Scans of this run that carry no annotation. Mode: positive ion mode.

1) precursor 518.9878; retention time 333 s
102.0699; 56
124.0827; 34
133.0897; 100
144.0788; 43
146.0964; 24
155.1021; 20
166.0931; 38
177.1154; 75
180.1064; 37
221.1456; 18

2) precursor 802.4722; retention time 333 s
133.0885; 20
144.0787; 21
166.0941; 11
177.1154; 10
180.1039; 9
188.1065; 8
210.1183; 7
232.1288; 5
799.4716; 4
802.4735; 100

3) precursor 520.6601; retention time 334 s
102.0697; 49
124.0839; 38
133.0888; 100
146.0966; 29
168.1065; 16
177.1155; 40
180.1061; 32
221.1427; 12
273.1641; 14
398.2549; 18

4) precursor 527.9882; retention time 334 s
102.0686; 41
124.0839; 26
133.0885; 100
144.0795; 20
146.0970; 17
155.1026; 23
168.1067; 24
177.1149; 67
393.2141; 16
525.3068; 16

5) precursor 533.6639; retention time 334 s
102.0709; 25
124.0835; 18
133.0884; 100
144.0797; 41
166.0938; 25
168.1084; 18
177.1151; 48
180.1045; 66
188.1068; 19
221.1442; 36

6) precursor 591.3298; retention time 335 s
299.1812; 100
300.1848; 25
301.1854; 5
344.1780; 7
345.1869; 26
423.2570; 5
466.2436; 5
467.2472; 4
470.2737; 28
591.3279; 12

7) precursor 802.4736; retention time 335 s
102.0714; 14
124.0800; 23
133.0880; 76
144.0774; 18
155.1025; 16
177.1150; 70
180.1030; 41
199.1286; 14
511.2960; 17
802.4678; 100

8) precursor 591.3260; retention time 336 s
180.1041; 5
299.1795; 100
300.1821; 22
344.1773; 8
345.1859; 25
422.2493; 5
423.2569; 5
466.2413; 4
470.2724; 36
591.3230; 9

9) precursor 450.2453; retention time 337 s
110.0719; 11
156.0782; 15
265.1338; 7
310.1341; 8
325.1584; 100
326.1616; 21
406.3091; 9
430.3342; 24
431.3411; 8
450.2461; 9

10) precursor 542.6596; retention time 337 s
102.0701; 61
124.0829; 32
133.0869; 85
144.0798; 43
146.0938; 53
162.0972; 30
168.1075; 39
177.1125; 60
180.1026; 100
221.1395; 34

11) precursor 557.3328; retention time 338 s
102.0690; 28
124.0818; 26
133.0866; 100
144.0776; 35
146.0939; 24
155.1004; 14
166.0896; 16
177.1121; 55
180.1037; 35
221.1394; 13

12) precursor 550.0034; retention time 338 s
102.0677; 50
124.0813; 29
133.0865; 100
134.0866; 15
155.0989; 14
177.1127; 50
180.1028; 23
298.1684; 25
422.2453; 15
547.3386; 17

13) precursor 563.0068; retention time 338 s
102.0677; 24
124.0798; 18
133.0864; 100
144.0767; 68
146.0935; 59
166.0902; 82
177.1122; 75
180.1020; 39
188.1030; 38
221.1395; 24

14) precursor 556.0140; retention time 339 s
102.0692; 31
124.0799; 29
133.0867; 100
144.0786; 23
146.0949; 27
155.0991; 13
177.1140; 43
180.1026; 42
248.0957; 11
393.2146; 13

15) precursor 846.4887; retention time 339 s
133.0870; 50
144.0787; 16
146.0939; 14
155.0999; 12
166.0893; 19
177.1124; 24
180.1025; 15
199.1236; 14
221.1375; 15
846.4904; 100

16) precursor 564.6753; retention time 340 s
102.0674; 52
124.0806; 49
131.0693; 18
133.0859; 100
146.0922; 20
155.0969; 24
166.0873; 17
177.1129; 57
180.1010; 16
221.1388; 17

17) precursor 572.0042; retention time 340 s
102.0683; 44
124.0809; 22
133.0861; 100
144.0782; 28
146.0936; 23
166.0883; 15
177.1110; 72
180.1000; 16
221.1385; 19
393.2083; 16

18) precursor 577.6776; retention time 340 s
102.0676; 28
124.0805; 21
133.0865; 100
144.0762; 47
166.0880; 37
168.1044; 22
177.1107; 71
180.1002; 23
188.1029; 29
221.1390; 25

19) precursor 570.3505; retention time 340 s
102.0682; 29
124.0794; 37
133.0850; 100
144.0778; 62
146.0938; 37
166.0895; 19
168.1048; 21
177.1117; 81
180.1007; 21
221.1396; 31

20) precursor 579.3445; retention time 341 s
102.0677; 58
124.0800; 50
131.0635; 12
133.0848; 100
146.0941; 29
155.0978; 21
166.0887; 14
177.1109; 60
180.1014; 12
221.1376; 16

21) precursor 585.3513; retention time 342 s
102.0674; 36
124.0805; 38
133.0845; 100
144.0751; 34
146.0924; 28
155.0987; 34
166.0868; 17
177.1113; 52
180.1026; 15
329.1813; 16

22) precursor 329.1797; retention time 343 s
122.0929; 9
133.0624; 7
147.0380; 6
148.0714; 11
182.1171; 22
184.0650; 5
220.0592; 7
238.0666; 9
260.0881; 5
329.1788; 100

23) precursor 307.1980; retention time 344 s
108.0784; 5
119.0832; 3
122.0949; 77
123.0980; 8
126.0892; 6
136.1091; 5
164.1036; 15
182.1142; 100
183.1164; 10
247.1748; 16

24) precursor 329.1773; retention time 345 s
122.0943; 18
136.0704; 7
148.0692; 13
182.1125; 14
204.0899; 13
220.0646; 9
224.0539; 7
238.0652; 10
301.1733; 9
329.1768; 100

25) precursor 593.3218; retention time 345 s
299.1690; 53
300.1767; 100
301.1798; 24
344.1631; 10
345.1737; 43
425.2587; 24
468.2376; 13
470.2563; 73
471.2586; 16
593.3204; 25

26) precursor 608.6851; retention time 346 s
124.0754; 9
133.0809; 18
177.1052; 12
180.0962; 100
181.0995; 15
182.1118; 10
301.1461; 10
303.1607; 45
304.1627; 11
317.1399; 12

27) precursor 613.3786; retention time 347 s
122.0925; 8
133.0819; 9
164.1017; 9
180.0958; 22
181.0999; 6
182.1123; 100
183.1144; 13
247.1738; 27
307.1924; 70
308.1931; 17

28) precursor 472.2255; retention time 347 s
126.0849; 23
180.0920; 34
269.1154; 23
287.1286; 95
329.1397; 31
330.1199; 35
347.1459; 100
348.1471; 32
412.2059; 39
472.2258; 63

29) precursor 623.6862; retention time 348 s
102.0630; 40
133.0800; 65
146.0902; 25
177.1042; 35
180.0931; 39
301.1418; 34
377.1553; 40
436.2083; 29
484.2234; 26
622.0027; 100

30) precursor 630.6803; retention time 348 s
102.0647; 31
133.0791; 100
177.1052; 66
180.0945; 97
303.1551; 48
329.1696; 65
377.1531; 90
378.1578; 35
502.2338; 36
503.2326; 34

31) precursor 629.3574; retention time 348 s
133.0792; 42
144.0694; 18
180.0936; 68
303.1597; 20
329.1703; 19
377.1562; 100
378.1624; 21
466.2121; 24
484.2284; 21
502.2334; 56

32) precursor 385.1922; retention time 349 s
147.1087; 7
158.0842; 17
180.0919; 9
199.0969; 8
200.0916; 10
205.1212; 7
213.1539; 7
260.1135; 100
261.1170; 11
286.1755; 7

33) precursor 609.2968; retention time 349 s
124.0690; 9
138.0831; 6
180.0916; 100
181.0959; 13
182.1057; 6
301.1372; 19
303.1529; 36
304.1562; 11
317.1329; 8
347.1416; 6

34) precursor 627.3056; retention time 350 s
180.0931; 100
303.1537; 40
321.1625; 19
377.1508; 81
378.1540; 17
466.2128; 21
467.2064; 17
484.2226; 19
502.2285; 42
593.2917; 20

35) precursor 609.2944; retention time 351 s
124.0696; 7
168.0910; 7
180.0913; 100
181.0950; 16
287.1228; 8
301.1379; 19
303.1539; 44
304.1567; 12
307.1847; 8
317.1317; 8

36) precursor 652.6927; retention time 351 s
102.0607; 56
124.0722; 30
133.0777; 64
146.0848; 35
166.0800; 22
177.1038; 56
180.0935; 100
199.1158; 27
329.1623; 32
347.1367; 27

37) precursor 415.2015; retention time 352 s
108.0769; 35
123.0390; 46
166.0747; 37
168.0911; 100
180.0872; 51
232.0867; 40
246.0913; 36
290.1256; 30
292.1029; 34
293.1714; 28

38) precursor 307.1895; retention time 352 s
121.0864; 6
122.0916; 69
123.0948; 11
126.0881; 6
164.1001; 15
165.0828; 5
180.0946; 15
182.1103; 100
183.1130; 9
247.1709; 17

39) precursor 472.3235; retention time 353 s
147.0743; 35
161.1274; 38
168.0546; 35
168.0978; 92
180.0930; 100
181.0968; 39
229.1501; 35
287.1279; 59
345.1669; 38
347.1492; 70

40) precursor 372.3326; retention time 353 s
141.0892; 6
161.0917; 6
180.0932; 12
181.0955; 6
184.2013; 11
210.1374; 6
216.1864; 20
247.1013; 7
331.1544; 6
372.3330; 100

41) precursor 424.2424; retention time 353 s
139.0497; 14
168.0956; 19
180.0935; 40
225.1289; 14
241.1558; 25
285.1512; 20
299.1653; 14
300.1729; 100
301.1703; 29
422.2744; 15

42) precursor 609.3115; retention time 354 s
124.0724; 9
164.0638; 3
180.0964; 100
181.0992; 11
182.0742; 3
287.1309; 3
303.1616; 47
304.1639; 9
317.1419; 4
484.2372; 5

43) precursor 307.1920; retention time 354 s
120.0774; 17
122.0928; 97
123.0967; 15
124.0725; 16
136.0734; 21
136.1073; 15
164.0655; 34
180.0956; 45
182.1115; 100
247.1715; 18

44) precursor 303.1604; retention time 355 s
107.0842; 11
120.0776; 36
124.0728; 16
125.0797; 12
126.0865; 15
134.0931; 19
136.0706; 25
138.0877; 13
164.0636; 40
180.0961; 100

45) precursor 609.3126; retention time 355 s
124.0723; 8
164.0652; 3
180.0966; 100
181.1002; 12
182.0751; 4
287.1300; 4
303.1620; 38
304.1654; 11
317.1400; 3
484.2335; 4

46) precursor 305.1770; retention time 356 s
120.0804; 25
122.0930; 86
136.0708; 33
138.0873; 25
164.0657; 42
164.1015; 26
180.0960; 100
181.1010; 23
182.1124; 81
183.1138; 23

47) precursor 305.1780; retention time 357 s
122.0922; 66
134.0931; 15
136.0704; 34
138.0882; 27
164.0651; 27
164.1007; 20
180.0972; 100
181.1014; 15
182.1131; 87
247.1739; 15

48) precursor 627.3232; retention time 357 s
150.0872; 47
168.0978; 65
180.0957; 97
181.0977; 46
273.1545; 52
291.1637; 100
293.1734; 46
377.1637; 74
468.2415; 44
503.2519; 42

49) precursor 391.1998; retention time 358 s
163.0320; 34
175.0327; 72
180.0927; 36
206.1128; 34
217.0430; 97
218.0510; 29
219.1360; 31
235.0532; 29
373.1921; 100
391.1945; 71

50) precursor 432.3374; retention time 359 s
140.1039; 8
161.1279; 18
162.1229; 16
180.0976; 11
207.1046; 9
255.2016; 13
273.2152; 31
414.3280; 100
415.3324; 24
432.3345; 77

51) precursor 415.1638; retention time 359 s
145.0601; 6
155.0832; 7
168.1019; 6
180.0966; 8
185.0163; 9
193.1149; 8
231.1107; 5
244.0279; 100
245.0319; 23
415.1625; 23

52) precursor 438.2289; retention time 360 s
126.0880; 10
130.0614; 100
131.0641; 8
133.0622; 3
166.0808; 14
180.0905; 5
251.1077; 3
291.1626; 28
292.1656; 5

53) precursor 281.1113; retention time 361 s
105.0649; 20
115.0533; 13
133.0612; 100
141.0644; 15
145.0574; 13
149.0241; 14
169.0690; 14
245.0871; 16
247.0797; 13
248.0772; 20

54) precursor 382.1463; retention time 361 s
110.0681; 7
134.0431; 11
182.0448; 100
183.0479; 10
184.0389; 7
194.0424; 27
250.1053; 70
251.1086; 18
365.2822; 9
382.1440; 8

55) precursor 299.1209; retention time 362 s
105.0673; 12
107.0470; 100
108.0499; 10
121.0618; 12
133.0612; 100
134.0645; 14
145.0616; 51
146.0632; 11
159.0753; 15
245.0905; 11

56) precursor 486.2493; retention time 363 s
152.0662; 49
166.0813; 31
168.0977; 64
180.0975; 100
194.0739; 92
195.0808; 15
271.2044; 11
293.1861; 27
360.1530; 13
361.1599; 14

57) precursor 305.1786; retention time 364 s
120.0775; 43
122.0932; 29
124.0716; 19
134.0948; 19
136.0718; 19
138.0869; 20
164.0674; 56
179.0888; 17
180.0972; 100
182.1124; 26

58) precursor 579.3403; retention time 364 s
316.1103; 23
329.1757; 33
422.2345; 59
423.2390; 34
424.2473; 22
436.1656; 100
437.1699; 38
454.1770; 26
455.2677; 24
561.2446; 25

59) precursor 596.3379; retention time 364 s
180.0963; 33
300.1328; 16
345.1721; 81
467.2272; 34
468.2300; 52
469.2336; 17
470.2526; 100
471.2614; 31
593.3041; 18
596.3391; 33

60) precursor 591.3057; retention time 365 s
299.1323; 53
300.1356; 10
406.2045; 4
464.2069; 4
465.2114; 3
466.2238; 100
467.2267; 33
468.2296; 6
470.2568; 3
591.3057; 22

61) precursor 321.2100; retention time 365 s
119.0823; 6
126.0888; 5
136.1090; 83
137.1115; 8
167.0894; 5
178.1183; 6
194.1140; 4
196.1290; 100
197.1317; 13
261.1908; 11

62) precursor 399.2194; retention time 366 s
107.0473; 29
108.0786; 24
150.0870; 24
166.0824; 5
168.0981; 100
169.1010; 9
233.1589; 5
274.1370; 20
275.1686; 11
293.1789; 16

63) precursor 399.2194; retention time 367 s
107.0468; 34
108.0784; 25
126.0882; 6
150.0877; 20
168.0981; 100
169.1001; 10
233.1606; 6
274.1364; 14
275.1686; 12
293.1777; 12

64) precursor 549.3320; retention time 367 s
166.0815; 3
299.1689; 51
300.1763; 100
301.1821; 52
302.1854; 8
424.2492; 12
425.2571; 24
426.2647; 65
427.2687; 18
549.3329; 32

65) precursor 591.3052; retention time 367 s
299.1322; 40
300.1351; 9
345.1705; 4
406.2020; 5
464.2072; 3
466.2240; 100
467.2269; 29
468.2289; 6
470.2521; 6
591.3040; 20

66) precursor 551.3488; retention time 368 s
299.1692; 4
300.1763; 9
301.1857; 61
302.1873; 14
426.2671; 100
427.2696; 23
428.2714; 5
551.3486; 52

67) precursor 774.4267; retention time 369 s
180.0983; 18
345.1741; 16
357.1721; 73
358.1769; 19
470.2615; 12
482.2549; 22
483.2615; 9
649.3457; 71
650.3499; 26
774.4280; 100

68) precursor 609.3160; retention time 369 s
180.0973; 100
299.1309; 5
303.1608; 16
304.1659; 7
392.1885; 5
464.2102; 14
465.2132; 13
466.2189; 7
589.2958; 7
590.2997; 5

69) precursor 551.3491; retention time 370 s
126.0887; 4
166.0831; 4
299.1678; 6
300.1765; 14
301.1857; 76
302.1879; 15
426.2670; 100
427.2703; 30
428.2726; 5
551.3481; 43

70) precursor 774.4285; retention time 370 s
180.0970; 29
181.1011; 9
357.1734; 88
358.1812; 15
470.2532; 8
482.2507; 19
483.2626; 10
649.3507; 74
650.3489; 26
774.4274; 100

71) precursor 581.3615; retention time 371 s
180.0976; 69
299.1693; 35
300.1744; 58
424.2515; 100
425.2533; 29
436.1662; 68
437.1709; 39
437.2102; 42
549.3341; 76
550.3457; 50

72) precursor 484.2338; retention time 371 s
108.0783; 18
150.0873; 9
160.0708; 10
166.0812; 14
168.0994; 9
180.0980; 46
287.1687; 46
288.1744; 14
315.1652; 100
316.1671; 20

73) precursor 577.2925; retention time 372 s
137.0556; 6
180.0972; 12
285.1519; 8
313.1496; 8
422.2368; 6
436.1557; 8
436.2150; 100
437.2183; 33
438.2264; 8
454.1776; 6

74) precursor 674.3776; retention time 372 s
168.0987; 14
171.0890; 12
180.0973; 46
236.0876; 13
257.1229; 100
258.1258; 25
303.1645; 33
382.2050; 18
400.2070; 14
674.3813; 11

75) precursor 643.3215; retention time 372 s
150.0891; 39
166.0813; 40
168.0970; 95
180.0975; 100
275.1689; 59
291.1608; 52
317.1394; 38
500.2242; 40
516.2259; 38
643.3192; 45

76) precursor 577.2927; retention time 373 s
180.0981; 11
286.1585; 7
313.1467; 9
376.1900; 8
422.2316; 7
424.2453; 8
436.2137; 100
437.2176; 44
438.2132; 6
575.3084; 6

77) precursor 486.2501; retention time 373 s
180.0972; 30
182.0748; 28
271.2011; 27
273.2143; 31
315.1635; 34
346.1433; 28
361.1690; 62
412.3086; 27
430.3200; 38
486.2482; 100

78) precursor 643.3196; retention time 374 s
150.0885; 43
168.0970; 51
180.0967; 100
275.1685; 53
293.1825; 43
303.1634; 40
375.1457; 39
432.2045; 58
500.2309; 51
643.3211; 54

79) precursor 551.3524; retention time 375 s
180.0974; 13
299.1697; 26
300.1780; 60
301.1856; 75
302.1902; 16
425.2590; 14
426.2679; 100
427.2723; 37
549.3432; 20
551.3513; 60

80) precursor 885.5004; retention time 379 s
180.0994; 39
343.1618; 58
344.1622; 22
468.2442; 42
591.3079; 30
593.3312; 27
760.4135; 57
761.4260; 25
883.4932; 39
885.5027; 100

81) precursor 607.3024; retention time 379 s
168.1002; 3
180.0972; 19
181.1017; 4
273.1562; 3
287.1322; 4
301.1498; 100
302.1522; 17
303.1604; 3
465.2095; 3
480.1193; 6

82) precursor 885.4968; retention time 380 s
180.0991; 34
343.1616; 24
468.2396; 38
469.2441; 13
593.3224; 39
635.3333; 13
760.4171; 29
761.4176; 13
883.4751; 20
885.4963; 100

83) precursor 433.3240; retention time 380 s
95.0834; 31
107.0833; 27
162.1267; 36
163.1049; 27
168.0906; 36
180.0959; 46
255.2041; 45
414.3280; 100
415.3235; 80
416.3232; 36

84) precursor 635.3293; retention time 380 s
126.0885; 18
168.1006; 15
180.0980; 100
202.0812; 23
304.1649; 12
315.1618; 12
331.1553; 35
343.1544; 12
347.1493; 49
635.3256; 18

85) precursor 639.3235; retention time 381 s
168.0615; 5
180.0973; 100
181.1001; 10
305.1778; 4
347.1520; 42
348.1534; 11
470.2544; 8

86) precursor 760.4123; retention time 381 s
180.0980; 7
343.1573; 100
344.1600; 24
345.1641; 5
456.2368; 5
468.2383; 38
469.2438; 10
470.2437; 3
472.2450; 4
760.4088; 29

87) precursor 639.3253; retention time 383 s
168.0608; 6
180.0978; 100
181.1003; 11
305.1780; 4
347.1521; 36
348.1543; 7
470.2547; 7

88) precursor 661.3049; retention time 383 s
148.0689; 11
180.0974; 25
202.0770; 43
315.1585; 48
316.1594; 12
327.1593; 22
357.1334; 100
358.1358; 22
369.1301; 18
661.3055; 24

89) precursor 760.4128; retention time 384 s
180.0961; 12
325.1908; 8
343.1571; 100
344.1593; 22
345.1379; 7
345.1637; 8
468.2376; 34
469.2453; 12
758.3810; 6
760.4147; 36

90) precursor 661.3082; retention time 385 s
148.0712; 23
168.0995; 38
180.0979; 69
202.0818; 55
315.1611; 45
316.1658; 25
327.1663; 28
357.1340; 100
358.1435; 21
661.3101; 64

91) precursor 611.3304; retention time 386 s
150.0881; 29
166.0824; 34
167.0855; 13
168.0973; 100
169.1015; 15
180.0977; 49
275.1691; 44
276.1710; 10
293.1786; 67
294.1819; 17

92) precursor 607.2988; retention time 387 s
148.0715; 39
150.0884; 16
166.0821; 100
168.0966; 47
273.1522; 16
275.1687; 23
291.1623; 31
293.1791; 30
301.1476; 38
339.1250; 19

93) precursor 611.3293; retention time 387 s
108.0781; 10
150.0875; 49
166.0816; 19
168.0978; 100
169.1002; 9
180.0975; 27
233.1586; 9
275.1683; 38
293.1787; 71
294.1826; 14

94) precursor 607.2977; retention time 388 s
148.0725; 21
150.0873; 37
166.0817; 56
168.0975; 100
180.0960; 18
275.1696; 44
291.1606; 18
293.1783; 87
301.1458; 48
302.1480; 13

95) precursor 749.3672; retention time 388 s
180.0986; 78
181.1056; 19
332.1145; 57
333.1220; 25
450.2218; 28
457.1891; 21
499.2092; 50
624.2859; 61
625.2955; 30
749.3668; 100

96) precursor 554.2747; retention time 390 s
180.0975; 50
182.1467; 100
183.1496; 29
203.0772; 28
210.1396; 68
221.0859; 54
373.2035; 36
427.2809; 35
551.3575; 41
552.3311; 38

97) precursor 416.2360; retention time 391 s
108.0865; 12
132.0107; 30
187.0738; 34
188.0768; 13
205.1139; 11
207.0428; 12
230.1140; 100
231.1170; 15
271.1931; 12
302.1384; 18

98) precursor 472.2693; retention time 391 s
120.0763; 4
149.0924; 4
162.0844; 6
180.0968; 100
181.1016; 19
263.0746; 14
269.0844; 4
281.0886; 6
470.2648; 5
470.2829; 5

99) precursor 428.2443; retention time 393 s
124.0736; 8
136.1082; 100
137.1123; 25
150.0527; 7
161.1298; 9
180.0944; 8
259.1748; 27
273.2117; 8
303.1622; 22
304.1703; 9

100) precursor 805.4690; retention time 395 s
148.1090; 33
180.0973; 100
181.1012; 18
209.1233; 36
305.1797; 57
306.1777; 12
388.2132; 22
501.2927; 20
513.2955; 97
514.3004; 29

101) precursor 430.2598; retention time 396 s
136.1081; 100
137.1135; 20
161.1260; 24
168.1001; 20
180.0948; 35
197.1270; 19
259.1722; 20
303.1580; 25
310.1387; 18
414.3206; 24

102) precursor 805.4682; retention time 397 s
148.1080; 34
180.0975; 100
181.1010; 12
209.1233; 33
305.1784; 47
306.1819; 10
388.2137; 21
501.2978; 23
513.2960; 87
514.2988; 28

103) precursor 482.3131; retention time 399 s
104.1044; 27
124.9959; 14
136.0810; 7
151.0751; 7
168.0953; 8
172.1119; 7
180.0983; 8
182.0834; 6
184.0688; 100
185.0752; 7

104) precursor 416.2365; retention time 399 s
132.0070; 29
149.0975; 27
181.1030; 33
184.1110; 30
187.0733; 33
216.0986; 26
228.1873; 35
229.1922; 30
230.1161; 100
288.1194; 37

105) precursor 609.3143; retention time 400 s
168.0970; 36
180.0973; 48
293.1796; 24
301.1481; 87
302.1488; 25
331.1548; 28
343.1563; 22
484.2305; 100
485.2407; 47
486.2419; 24

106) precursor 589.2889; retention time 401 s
159.0894; 27
168.0972; 32
180.0969; 100
181.1000; 36
299.1318; 36
299.1767; 60
301.1475; 56
303.1643; 44
378.1665; 24
589.2910; 38

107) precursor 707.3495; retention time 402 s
168.0963; 39
180.0991; 96
181.1070; 30
290.1491; 32
293.1721; 32
368.1800; 30
582.2719; 73
595.3183; 31
692.3079; 31
707.3526; 100

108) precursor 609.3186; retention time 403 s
168.0974; 38
180.0968; 100
293.1822; 33
301.1485; 87
315.0457; 28
317.1417; 25
331.1586; 45
484.2356; 88
485.2373; 49
486.2548; 39

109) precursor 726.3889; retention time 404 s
180.0970; 49
181.0989; 5
275.1706; 4
293.1779; 5
309.1381; 100
310.1404; 15
420.2193; 4
422.2211; 6
434.2133; 10
435.2270; 4

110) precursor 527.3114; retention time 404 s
156.0729; 11
168.0974; 17
180.0966; 27
328.1852; 14
342.2105; 100
343.2170; 30
384.2210; 23
402.2278; 21
467.3036; 21
527.3156; 17

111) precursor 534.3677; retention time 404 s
139.0780; 20
144.0978; 100
168.0987; 38
180.0960; 83
199.1435; 21
216.0633; 23
401.2571; 18
531.3466; 36
532.3516; 28
534.3727; 51

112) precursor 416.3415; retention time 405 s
145.0992; 16
157.0984; 14
161.1316; 17
184.1118; 12
230.1182; 11
255.2008; 26
273.2155; 16
398.3290; 19
399.3395; 13
416.3446; 100

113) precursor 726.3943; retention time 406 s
132.0842; 10
168.0970; 10
180.0975; 75
206.0792; 10
276.2028; 11
293.1838; 10
309.1389; 100
309.1907; 10
310.1350; 13
434.2252; 11

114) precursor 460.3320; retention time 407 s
124.1084; 22
126.0855; 20
142.1195; 100
146.0929; 22
168.0979; 20
169.0970; 20
191.1002; 22
239.1415; 20
317.1737; 22
460.3357; 87

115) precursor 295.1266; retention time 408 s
105.0678; 18
107.0471; 100
108.0511; 18
108.0775; 16
109.0984; 28
121.0618; 63
121.0980; 24
147.0773; 34
149.0579; 18
173.0600; 18

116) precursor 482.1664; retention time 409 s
133.1029; 17
189.1353; 13
258.1378; 100
269.1258; 19
270.1353; 16
272.1524; 23
289.1836; 13
300.1462; 26
404.1731; 19
482.1649; 77

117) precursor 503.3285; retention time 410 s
107.0827; 18
161.1257; 12
168.0986; 20
180.0969; 13
193.0952; 14
211.0619; 12
212.1277; 13
255.1790; 100
256.1844; 18
273.2186; 12

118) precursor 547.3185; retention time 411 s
180.0989; 3
255.1434; 37
256.1483; 7
271.1371; 4
362.2159; 4
420.2205; 4
422.2355; 100
423.2383; 30
424.2434; 8
547.3204; 29

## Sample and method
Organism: Homo sapiens
Instrument: maXis
Study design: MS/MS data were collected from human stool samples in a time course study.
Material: stool
Method: maXis instrument, MS/MS
Project: Human Stool Study from Human Stool
Keywords: Human, Time Course, Stool
